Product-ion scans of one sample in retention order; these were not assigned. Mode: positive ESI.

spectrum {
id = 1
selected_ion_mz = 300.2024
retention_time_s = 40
#m/z (Th)	INTENSITY
87.0427	13
89.0603	52
107.0690	5
111.0600	6
117.0688	6
133.0856	100
137.0181	5
155.0478	6
177.1113	22
188.0683	5
195.1203	11
209.0975	7
215.1763	6
230.9955	7
239.1028	6
241.0697	6
251.9820	6
283.0630	6
283.1772	90
284.1794	30
298.1355	7
298.1755	7
}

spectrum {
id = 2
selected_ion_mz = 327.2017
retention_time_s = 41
#m/z (Th)	INTENSITY
87.0435	19
89.0588	100
103.0384	25
107.0630	9
131.0319	11
133.0850	74
134.0895	10
177.1139	31
190.0620	8
191.0884	14
195.0801	7
195.1347	7
225.1201	10
239.1613	9
250.0948	7
252.1070	7
253.1328	13
265.1246	21
283.1725	9
304.2896	8
325.1803	12
327.1990	60
}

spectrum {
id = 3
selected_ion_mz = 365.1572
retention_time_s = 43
#m/z (Th)	INTENSITY
89.0621	5
133.0885	6
305.1557	6
306.1584	4
363.1618	100
365.1600	94
}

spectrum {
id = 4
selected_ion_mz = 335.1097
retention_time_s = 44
#m/z (Th)	INTENSITY
103.0390	4
120.0821	4
131.9736	3
144.0791	4
169.0973	4
173.0929	3
174.0584	5
183.0690	3
202.0881	4
211.1187	3
227.2071	12
243.0191	4
273.1605	5
275.1112	5
290.0585	6
291.0489	5
292.9130	5
293.0724	5
300.7504	5
333.1156	100
333.2454	5
335.1092	83
}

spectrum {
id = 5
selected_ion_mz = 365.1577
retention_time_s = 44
#m/z (Th)	INTENSITY
80.0554	4
305.1612	7
321.1287	4
322.1311	4
363.1628	100
365.1582	79
}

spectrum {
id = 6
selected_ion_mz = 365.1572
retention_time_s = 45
#m/z (Th)	INTENSITY
305.1544	11
363.1644	100
365.1597	67
}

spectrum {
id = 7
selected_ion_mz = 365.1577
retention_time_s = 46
#m/z (Th)	INTENSITY
305.1573	10
363.1640	100
365.1562	74
}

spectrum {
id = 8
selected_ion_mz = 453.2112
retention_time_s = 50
#m/z (Th)	INTENSITY
87.0439	3
89.0637	7
120.0809	2
175.1037	3
188.1553	2
200.0643	3
208.1489	2
277.0971	2
279.9596	2
329.0860	3
354.9947	2
370.6832	2
393.2056	8
394.2118	2
431.0168	2
450.2455	3
450.6541	3
450.7525	2
451.1265	3
451.1571	3
451.2147	64
453.2101	100
}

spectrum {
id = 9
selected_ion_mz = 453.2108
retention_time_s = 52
#m/z (Th)	INTENSITY
243.0241	3
393.2137	11
435.1636	3
450.2506	4
450.7688	5
451.1573	4
451.2143	86
453.2115	100
}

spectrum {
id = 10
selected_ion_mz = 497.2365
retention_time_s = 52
#m/z (Th)	INTENSITY
89.0623	5
90.0663	2
102.0688	2
124.0797	2
133.0858	8
175.9953	2
177.1120	4
239.1488	3
249.0471	4
281.0461	2
318.1505	2
327.1436	2
349.1864	2
393.1911	2
437.2374	7
438.2413	4
494.2808	3
494.7906	2
495.1084	2
495.1566	8
495.2436	51
497.2346	100
}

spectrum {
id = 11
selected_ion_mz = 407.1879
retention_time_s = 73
#m/z (Th)	INTENSITY
81.0401	7
99.0045	7
156.9844	6
172.0689	7
184.1104	6
197.8898	5
198.0936	7
224.0598	6
230.9108	7
233.9168	7
257.1866	6
275.0464	6
302.0487	8
339.2194	7
340.2298	8
346.1014	8
346.1451	7
349.1830	20
357.1870	6
389.1239	5
396.4167	5
407.1875	100
}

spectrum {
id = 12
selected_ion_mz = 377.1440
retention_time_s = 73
#m/z (Th)	INTENSITY
84.0837	8
127.9563	9
146.9741	8
148.0229	7
150.0590	7
187.0912	8
213.0219	8
223.0147	6
227.2023	13
233.0075	6
235.0899	10
237.1023	7
265.0829	6
267.8840	10
273.0802	6
283.9504	8
319.1413	23
329.1234	6
333.1476	6
335.0265	7
355.1964	15
377.1412	100
}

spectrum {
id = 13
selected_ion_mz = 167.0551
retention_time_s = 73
#m/z (Th)	INTENSITY
84.9604	100
120.0819	21
120.9809	14
125.9208	9
125.9817	11
131.0515	6
143.9947	51
149.0579	14
149.9439	14
151.0945	15
162.0078	30
}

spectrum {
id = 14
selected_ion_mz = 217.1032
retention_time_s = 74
#m/z (Th)	INTENSITY
84.0799	11
95.0871	11
111.0416	21
124.0357	13
126.9725	12
128.9529	7
143.0852	13
144.0815	94
157.1815	13
169.0393	8
173.1255	11
174.0965	9
179.0287	6
195.0694	11
199.1881	6
217.1055	100
}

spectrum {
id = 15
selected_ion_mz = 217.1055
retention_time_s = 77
#m/z (Th)	INTENSITY
78.0542	6
84.9598	10
111.0473	10
117.9294	9
118.0375	8
121.1036	8
144.0351	10
144.0791	8
154.0258	7
157.0332	12
173.0804	9
176.9826	10
217.1030	100
}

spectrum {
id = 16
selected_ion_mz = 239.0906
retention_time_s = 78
#m/z (Th)	INTENSITY
148.0719	8
170.9440	6
193.0177	14
210.9204	12
211.0244	5
216.0338	8
221.1351	6
233.0430	8
239.0897	100
}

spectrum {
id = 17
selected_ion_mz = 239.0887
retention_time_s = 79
#m/z (Th)	INTENSITY
85.0968	10
90.9469	8
98.9767	7
107.0702	7
109.1010	8
126.9700	9
129.1134	8
135.9090	13
160.0625	11
169.9342	10
177.1167	8
178.9700	9
188.9214	9
205.9470	7
211.0228	9
211.1927	9
216.0308	13
217.1157	14
221.1241	10
222.1286	6
234.0551	15
239.0893	100
}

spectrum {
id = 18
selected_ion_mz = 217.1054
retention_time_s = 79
#m/z (Th)	INTENSITY
111.8529	5
146.0494	11
162.0040	15
172.0779	7
172.9917	10
173.0802	7
176.9852	6
178.0105	11
195.1073	16
203.9140	10
217.1030	100
}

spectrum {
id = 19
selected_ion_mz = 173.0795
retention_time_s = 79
#m/z (Th)	INTENSITY
84.9573	5
86.0972	15
86.9464	10
108.0794	12
125.9587	31
131.9332	26
142.9525	10
148.9781	10
149.9351	8
150.0144	12
154.9737	10
155.0685	13
173.0783	100
}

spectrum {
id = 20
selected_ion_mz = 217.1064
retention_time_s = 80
#m/z (Th)	INTENSITY
89.0623	16
97.0637	10
133.9192	12
140.9842	10
147.0654	11
155.0692	18
162.0743	6
173.0788	8
176.1077	10
192.9199	9
195.9776	9
217.1078	100
}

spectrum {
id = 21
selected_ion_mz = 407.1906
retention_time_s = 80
#m/z (Th)	INTENSITY
91.0577	3
112.0776	3
136.0769	3
155.1410	3
163.0366	2
164.0704	2
204.9967	3
219.0872	3
220.0965	2
221.8625	3
242.1118	2
262.1332	3
305.0554	2
312.6743	3
323.0753	3
329.1926	2
333.9695	2
349.1833	16
350.1845	2
371.1842	3
371.2358	3
407.1892	100
}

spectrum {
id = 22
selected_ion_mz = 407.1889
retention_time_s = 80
#m/z (Th)	INTENSITY
128.0735	2
144.1040	2
162.9634	2
168.0634	2
169.0650	2
172.0947	2
208.8639	3
245.1847	2
275.1240	3
291.9938	3
298.8997	4
302.0498	3
306.1212	3
306.8374	2
337.0817	3
337.1267	2
341.9983	3
349.1809	11
350.1898	2
359.2471	5
401.0772	3
407.1894	100
}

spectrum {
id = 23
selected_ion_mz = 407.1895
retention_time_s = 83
#m/z (Th)	INTENSITY
97.0241	3
102.9682	2
140.0757	3
149.0258	2
200.9779	2
224.1394	2
237.0800	3
261.0784	3
278.0702	2
300.8231	2
322.9271	3
329.8393	2
339.2350	2
340.2365	3
349.1870	9
362.1445	2
363.1666	2
367.1912	2
396.0397	3
401.8560	2
405.2372	2
407.1900	100
}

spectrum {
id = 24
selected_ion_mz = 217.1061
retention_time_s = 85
#m/z (Th)	INTENSITY
96.0826	7
97.0654	14
101.0616	6
112.0366	9
133.9332	11
136.9544	8
151.9370	5
155.0690	20
155.9719	7
160.0235	6
161.0348	11
173.0788	53
174.9699	8
177.0804	10
199.0991	9
217.1045	100
}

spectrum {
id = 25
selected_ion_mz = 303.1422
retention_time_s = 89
#m/z (Th)	INTENSITY
159.9438	11
160.0246	11
161.8839	12
167.0750	13
168.9775	11
184.9930	11
190.0291	12
192.9958	10
193.0112	14
210.8802	9
217.0194	11
223.0789	9
232.0563	14
238.9947	10
256.1064	12
261.1946	13
277.9358	9
282.0219	10
298.0007	13
301.0908	10
301.1370	20
303.1400	100
}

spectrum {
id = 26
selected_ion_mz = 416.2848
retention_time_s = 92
#m/z (Th)	INTENSITY
85.1069	8
87.0420	15
89.0597	100
103.0409	17
133.0882	44
162.1353	8
166.0714	8
178.9943	8
191.0947	16
197.9184	8
208.1239	8
218.1227	8
219.8745	8
241.0460	8
256.9659	9
304.8995	8
312.2297	10
320.0894	9
371.2256	32
372.2239	9
398.1827	8
414.1149	14
}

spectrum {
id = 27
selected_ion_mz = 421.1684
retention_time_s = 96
#m/z (Th)	INTENSITY
116.9659	11
130.0893	9
133.0857	12
157.0747	9
159.9652	10
180.0094	11
187.0741	10
192.0108	15
218.0227	9
227.2049	11
242.0368	11
255.0685	10
257.9776	10
258.9911	10
277.8648	10
317.1639	12
363.1709	28
364.1616	9
374.2288	11
419.1266	10
419.2668	10
421.1667	100
}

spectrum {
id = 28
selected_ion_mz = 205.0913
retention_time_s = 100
#m/z (Th)	INTENSITY
78.9966	4
89.0584	8
104.0318	7
139.0502	7
161.0648	13
162.9365	3
163.0294	12
164.0319	9
175.9858	5
181.0402	20
205.0904	100
}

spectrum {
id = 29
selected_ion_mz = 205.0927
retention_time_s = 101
#m/z (Th)	INTENSITY
100.0294	14
125.0002	6
146.0628	8
158.9584	7
160.0405	10
161.0659	6
163.0306	16
176.0223	4
205.0905	100
}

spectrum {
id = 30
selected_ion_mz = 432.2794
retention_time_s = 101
#m/z (Th)	INTENSITY
79.0539	9
89.0591	67
103.0439	17
133.0865	100
158.0832	10
166.0640	10
170.9506	10
177.1131	30
192.0865	13
220.0879	9
225.0748	11
273.1291	12
308.9873	10
310.0774	10
315.0809	11
331.2250	10
344.8051	10
374.2326	10
415.2583	35
417.2837	11
430.1981	12
430.2733	16
}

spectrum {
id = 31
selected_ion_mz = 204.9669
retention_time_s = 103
#m/z (Th)	INTENSITY
84.9594	48
90.9729	52
129.1099	100
143.0020	52
149.0441	69
155.0348	56
158.1172	44
163.0233	91
181.0402	59
181.9526	69
183.0745	61
204.9684	83
}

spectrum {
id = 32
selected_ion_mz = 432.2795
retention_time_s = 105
#m/z (Th)	INTENSITY
87.0429	13
89.0588	76
95.0876	13
103.0424	17
133.0836	24
133.9176	14
134.9895	14
148.9949	12
177.1121	66
192.0267	13
221.1394	17
278.9970	16
284.1162	12
300.1784	11
334.1080	13
355.1761	11
371.2271	28
376.1891	12
385.2073	13
391.8263	18
415.2534	100
430.1848	15
}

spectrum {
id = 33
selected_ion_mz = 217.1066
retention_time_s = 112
#m/z (Th)	INTENSITY
121.0752	8
131.0010	5
147.0939	9
155.0733	11
173.0786	17
192.9481	12
217.1065	100
}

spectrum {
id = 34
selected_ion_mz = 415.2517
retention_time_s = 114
#m/z (Th)	INTENSITY
81.0320	16
85.0272	20
89.0580	88
102.0875	20
107.0861	21
133.0841	100
151.9930	15
177.1118	32
194.9199	18
198.0456	19
273.0526	14
283.1666	14
301.1197	17
323.0386	16
328.1276	16
335.0251	13
342.1222	19
346.8241	17
371.2314	34
397.3390	15
397.8687	20
413.2085	14
}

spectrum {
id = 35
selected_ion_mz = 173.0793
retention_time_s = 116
#m/z (Th)	INTENSITY
84.9594	19
89.9393	12
109.9764	19
115.9641	11
116.9711	10
125.9660	12
130.9666	12
131.9271	10
148.9736	10
149.9412	10
150.0130	12
173.0789	100
}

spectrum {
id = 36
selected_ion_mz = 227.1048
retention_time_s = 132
#m/z (Th)	INTENSITY
95.0825	5
100.9900	6
113.9651	5
118.9851	4
121.0998	7
126.0465	7
126.9669	4
143.9973	4
150.0925	4
151.0267	4
153.0511	4
153.9553	5
161.0674	5
163.9380	7
180.0743	4
181.0405	13
181.9537	6
183.0746	4
184.9684	4
204.9595	3
207.0567	21
227.1063	100
}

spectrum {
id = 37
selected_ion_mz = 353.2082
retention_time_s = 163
#m/z (Th)	INTENSITY
83.0831	4
136.0761	43
164.0720	100
165.0760	9
182.0809	68
183.0851	9
}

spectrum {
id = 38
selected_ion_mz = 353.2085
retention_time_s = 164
#m/z (Th)	INTENSITY
81.0690	5
83.0850	4
89.0596	4
110.0972	5
117.0664	6
122.0644	4
126.0926	7
133.0964	10
136.0770	32
137.0859	6
164.0715	100
165.0684	5
182.0822	84
183.0849	9
197.0966	6
215.1335	8
234.0875	4
247.0995	4
254.0585	4
283.1851	5
333.1500	4
351.1906	5
}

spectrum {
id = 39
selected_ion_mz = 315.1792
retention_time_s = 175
#m/z (Th)	INTENSITY
83.0842	8
86.0990	6
96.0807	6
126.0919	12
128.0678	7
131.0889	7
137.0628	7
148.0797	6
161.0640	8
175.1002	7
183.0924	9
226.0845	6
229.1362	6
230.1396	7
233.1527	6
242.0835	7
261.1137	7
261.1641	8
261.1870	6
313.1912	10
313.2442	8
315.1798	100
}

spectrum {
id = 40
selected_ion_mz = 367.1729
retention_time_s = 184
#m/z (Th)	INTENSITY
91.0554	7
108.0895	7
109.0632	7
119.0844	9
124.1192	7
125.0557	6
128.0888	9
144.0831	11
154.0555	6
165.1268	6
167.1447	10
168.0939	6
191.0846	6
205.1033	7
212.1130	7
247.1304	20
251.1291	6
271.1528	9
274.1964	6
307.1495	47
351.2413	9
367.1738	100
}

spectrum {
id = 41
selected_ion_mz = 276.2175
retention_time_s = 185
#m/z (Th)	INTENSITY
80.0599	10
81.0732	10
87.0442	100
88.0457	7
91.0531	7
95.0862	12
96.0897	7
123.0851	8
137.1301	7
147.1147	7
150.0942	18
151.0982	7
152.1096	9
169.1212	8
171.1553	7
174.1955	10
186.1760	8
199.1326	7
227.0647	7
229.2367	17
259.1346	8
276.2193	57
}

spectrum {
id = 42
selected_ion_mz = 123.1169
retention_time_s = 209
#m/z (Th)	INTENSITY
81.0703	78
123.1159	100
}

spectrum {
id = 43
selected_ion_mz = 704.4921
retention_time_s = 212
#m/z (Th)	INTENSITY
119.0881	4
121.1017	3
133.0867	5
143.0841	6
145.1012	3
163.1487	4
171.1385	16
173.1324	4
175.1498	5
203.1793	4
211.1459	4
215.1815	6
261.1855	5
357.2781	31
358.2828	12
374.3057	34
375.3107	12
392.3160	100
393.3170	30
394.3249	4
410.3262	54
411.3305	12
}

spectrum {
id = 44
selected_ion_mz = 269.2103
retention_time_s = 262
#m/z (Th)	INTENSITY
79.0542	40
81.0710	58
85.1025	24
97.1041	29
99.0792	29
100.0740	35
107.0874	30
113.0579	10
125.0927	36
129.0672	34
135.1148	37
141.1285	30
143.0835	22
149.1361	47
151.1547	70
191.1801	100
212.2071	36
213.1116	30
240.2283	20
255.2118	25
267.2424	18
}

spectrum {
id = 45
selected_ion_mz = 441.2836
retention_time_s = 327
#m/z (Th)	INTENSITY
81.0730	1
95.0849	1
97.0988	1
122.1058	1
123.1168	1
135.1204	1
149.1346	1
159.1150	1
161.1328	1
163.1495	1
177.1653	1
187.0580	2
203.1760	1
227.1991	1
247.2005	1
255.2362	1
383.2803	1
423.3645	1
427.3229	1
428.3321	1
439.2277	1
441.2827	100
}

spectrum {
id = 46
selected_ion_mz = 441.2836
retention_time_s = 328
#m/z (Th)	INTENSITY
79.0536	2
81.0707	2
85.0986	1
95.0860	1
97.1007	1
109.1046	2
119.0836	1
161.1333	2
173.1262	1
175.1551	1
177.1642	1
187.0584	1
205.1975	2
215.1794	2
217.1959	1
221.1882	1
259.2392	1
261.2630	1
427.3141	1
439.2910	1
439.3497	1
441.2832	100
}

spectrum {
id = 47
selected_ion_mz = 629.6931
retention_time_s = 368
#m/z (Th)	INTENSITY
81.1046	1
89.0975	1
121.1521	1
131.1399	1
133.1429	1
171.2119	1
177.1866	1
359.3318	1
429.4299	1
457.4726	1
485.5159	1
569.6467	1
626.7379	1
627.6751	6
627.7529	1
629.6935	100
}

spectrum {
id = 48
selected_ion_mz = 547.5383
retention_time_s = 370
#m/z (Th)	INTENSITY
89.0790	10
95.1073	3
133.1147	8
309.3458	100
310.3485	16
311.3616	16
312.3653	3
544.5089	7
}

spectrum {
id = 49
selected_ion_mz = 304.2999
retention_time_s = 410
#m/z (Th)	INTENSITY
80.0494	23
304.2997	100
}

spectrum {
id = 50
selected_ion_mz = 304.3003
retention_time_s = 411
#m/z (Th)	INTENSITY
80.0494	12
304.2993	100
}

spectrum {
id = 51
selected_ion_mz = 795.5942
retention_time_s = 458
#m/z (Th)	INTENSITY
171.1381	4
199.1689	11
227.2011	100
228.2035	14
255.2323	10
283.2634	5
}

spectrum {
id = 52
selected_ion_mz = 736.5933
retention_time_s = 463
#m/z (Th)	INTENSITY
171.1387	24
199.1687	9
227.2009	100
228.2038	14
255.2324	6
283.2642	23
284.2677	5
367.3563	7
736.5948	74
}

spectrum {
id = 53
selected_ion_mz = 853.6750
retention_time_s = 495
#m/z (Th)	INTENSITY
117.0911	1
133.0853	1
227.2018	3
228.2068	1
255.2344	3
256.2361	1
283.2643	5
284.2676	5
311.2951	6
312.2991	4
313.3037	1
395.3874	1
569.4070	1
808.0038	1
849.7280	3
850.6589	1
850.7291	1
853.6746	100
}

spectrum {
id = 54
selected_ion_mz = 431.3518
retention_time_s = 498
#m/z (Th)	INTENSITY
95.0867	8
98.9844	64
137.0616	14
147.0812	6
151.0762	29
165.0554	16
165.0923	60
166.0970	9
167.0716	74
168.0733	8
177.0921	7
177.1301	7
179.0686	7
179.1097	6
189.0887	8
191.1079	13
193.0860	12
205.1263	11
207.1015	7
219.1369	6
429.3720	46
431.3535	100
}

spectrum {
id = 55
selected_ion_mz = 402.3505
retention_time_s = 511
#m/z (Th)	INTENSITY
81.0703	2
97.1001	2
109.0964	2
111.0693	2
121.0650	5
123.0426	2
124.0526	3
136.0519	14
137.0607	54
138.0682	17
149.0609	2
150.0638	4
151.0741	3
177.0905	25
178.0954	4
191.1082	5
192.1162	2
347.3083	2
400.3648	4
402.3491	100
}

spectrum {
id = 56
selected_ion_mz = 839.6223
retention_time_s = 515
#m/z (Th)	INTENSITY
227.2018	18
228.2032	5
255.2333	6
256.2327	1
283.2634	13
284.2678	3
309.2802	5
310.2829	3
311.2950	1
835.6682	3
836.6849	33
837.6852	18
839.6226	100
}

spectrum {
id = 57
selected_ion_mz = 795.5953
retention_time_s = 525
#m/z (Th)	INTENSITY
115.0769	1
117.0909	2
175.1313	1
227.2009	7
228.2028	3
233.1757	1
255.2319	2
256.2339	1
283.2612	4
284.2663	1
309.2794	3
310.2847	2
311.2914	1
791.6360	1
792.6508	10
793.6560	5
795.5948	100
}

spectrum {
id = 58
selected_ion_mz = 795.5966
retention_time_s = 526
#m/z (Th)	INTENSITY
99.0827	1
115.1112	1
117.0911	2
175.1339	1
227.2013	10
228.2059	2
233.1763	1
255.2331	5
256.2379	1
283.2636	5
284.2691	2
309.2785	4
310.2829	4
311.2947	1
312.2921	1
595.4108	1
791.6389	2
792.5630	1
792.6567	8
793.5037	1
793.6672	4
795.5962	100
}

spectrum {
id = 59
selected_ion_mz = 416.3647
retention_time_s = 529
#m/z (Th)	INTENSITY
122.0722	5
123.0820	6
150.0674	12
151.0757	91
152.0802	11
177.0896	7
191.1078	13
192.1095	3
205.1222	3
416.3655	100
}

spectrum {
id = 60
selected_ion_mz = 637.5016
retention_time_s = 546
#m/z (Th)	INTENSITY
79.0523	1
81.0705	2
95.0809	1
107.0872	1
227.2012	3
250.2553	2
252.2698	2
264.2704	18
265.2716	2
282.2761	2
283.2675	9
284.2629	2
309.2788	5
311.2970	11
312.3014	3
357.2787	9
358.2855	2
588.6183	2
618.6121	7
619.6235	4
634.5694	1
637.5030	100
}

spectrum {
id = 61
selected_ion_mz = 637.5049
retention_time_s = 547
#m/z (Th)	INTENSITY
109.1058	2
119.0840	2
193.1259	2
215.1727	2
227.2043	3
228.2099	2
250.2607	2
252.2675	3
264.2702	21
265.2727	2
282.2797	2
283.2626	9
309.2810	5
311.2944	12
312.3014	3
355.2672	2
357.2812	14
358.2843	2
600.6136	3
618.6223	10
619.6181	2
637.5039	100
}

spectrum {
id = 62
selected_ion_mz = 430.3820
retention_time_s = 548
#m/z (Th)	INTENSITY
85.0997	5
98.9839	9
105.0465	5
136.0899	5
145.1027	6
149.0930	6
163.1124	10
164.0838	11
165.0907	100
166.0979	11
177.0955	10
187.1125	7
191.1039	7
205.1225	16
219.1416	10
247.1682	8
359.2941	5
401.3402	6
412.3804	5
427.4068	5
428.3889	14
430.3814	77
}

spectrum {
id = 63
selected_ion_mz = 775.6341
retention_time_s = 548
#m/z (Th)	INTENSITY
227.2020	41
228.2057	5
255.2328	100
256.2369	12
283.2655	82
284.2664	17
311.2957	47
312.3006	11
}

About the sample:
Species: Homo sapiens
MS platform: maXis
Method: maXis QTOF LC-MS
Study: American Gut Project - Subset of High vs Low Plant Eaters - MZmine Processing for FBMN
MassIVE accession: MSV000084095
